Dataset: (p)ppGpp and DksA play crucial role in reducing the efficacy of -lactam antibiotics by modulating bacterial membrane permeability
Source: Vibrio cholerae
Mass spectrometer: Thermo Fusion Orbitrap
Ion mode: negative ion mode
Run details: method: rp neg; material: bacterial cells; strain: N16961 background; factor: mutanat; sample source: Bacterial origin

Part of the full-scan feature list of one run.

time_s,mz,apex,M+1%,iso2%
636,253.145,1.3e4,-,-
636,395.281,1.2e4,-,-
636,549.245,1.1e4,-,-
636,207.005,8.1e3,-,-
636,775.550,7.9e3,-,-
636,881.478,7.8e3,-,-
636,468.993,7.8e3,-,-
636,479.014,7.5e3,-,-
636,127.015,7.3e3,-,-
636,344.979,7.0e3,-,-
636,325.009,6.7e3,-,-
636,224.999,6.4e3,-,-
636,348.993,6.2e3,-,-
636,730.504,5.8e3,-,-
636,515.015,5.6e3,-,-
638,251.093,1.3e4,-,-
638,317.003,8.9e3,-,-
638,265.011,8.2e3,-,-
640,873.490,9.7e3,-,-
640,853.447,9.1e3,-,-
640,815.506,8.8e3,-,-
641,142.992,8.2e3,-,-
641,335.169,7.0e3,-,-
643,645.327,3.2e4,34,-
643,623.345,1.9e4,31,-
643,409.263,1.1e4,-,-
643,713.314,7.4e3,-,-
643,153.868,6.3e3,-,-
645,183.012,2.2e4,-,-
645,515.131,2.2e4,-,-
645,441.127,1.6e4,-,-
645,77.917,1.3e4,-,-
645,343.156,1.1e4,-,-
645,425.149,1.1e4,-,-
645,407.221,9.9e3,-,-
645,170.833,7.9e3,-,-
645,509.114,7.6e3,-,-
645,395.130,7.3e3,-,-
645,341.180,5.4e3,-,-
647,421.188,1.6e4,-,-
647,311.228,1.1e4,-,-
647,327.164,1.1e4,-,-
647,437.115,1.0e4,-,-
647,431.558,6.6e3,-,-
647,514.994,5.2e3,-,-
647,723.510,4.7e3,-,-
648,312.635,2.9e4,-,-
648,309.713,2.8e4,-,-
648,648.461,1.8e4,41,-
648,311.490,8.2e3,-,-
648,617.419,7.6e3,-,-
648,734.506,6.3e3,-,-
650,998.654,2.2e4,59,-
650,321.210,1.1e4,-,-
650,383.353,6.6e3,-,-
650,143.071,5.8e3,-,-
652,224.996,1.1e4,-,-
652,165.019,8.9e3,-,-
652,356.999,5.3e3,-,-
652,479.014,4.7e3,-,-
654,822.452,2.9e4,45,-
654,294.182,1.7e4,-,-
654,341.270,1.6e4,-,-
654,272.997,8.6e3,-,-
654,274.996,7.6e3,-,-
654,361.010,7.4e3,-,-
654,388.985,6.8e3,-,-
654,513.018,6.7e3,-,-
654,432.992,6.7e3,-,-
654,127.015,5.6e3,-,-
654,469.010,5.0e3,-,-
656,662.478,3.0e4,39,-
656,619.434,2.0e4,38,-
656,659.466,1.8e4,-,-
656,774.537,1.4e4,-,-
656,771.455,1.3e4,-,-
656,389.210,1.0e4,-,-
656,598.516,1.0e4,-,-
656,786.403,8.7e3,-,-
656,148.919,8.6e3,-,-
656,188.998,8.1e3,-,-
656,800.457,7.9e3,-,-
656,810.527,7.4e3,-,-
656,816.434,7.3e3,-,-
656,236.996,6.1e3,-,-
656,144.066,6.0e3,-,-
656,449.005,5.9e3,-,-
656,531.026,5.6e3,-,-
656,581.005,5.1e3,-,-
656,404.980,4.8e3,-,-
656,543.008,4.7e3,-,-
657,721.502,3.1e4,46,-
657,309.244,2.8e4,-,-
657,749.472,2.3e4,35,-
657,744.436,1.5e4,-,-
657,606.414,1.1e4,-,-
657,315.007,9.4e3,-,-
657,597.017,7.8e3,-,-
657,565.011,7.6e3,-,-
657,547.021,7.5e3,-,-
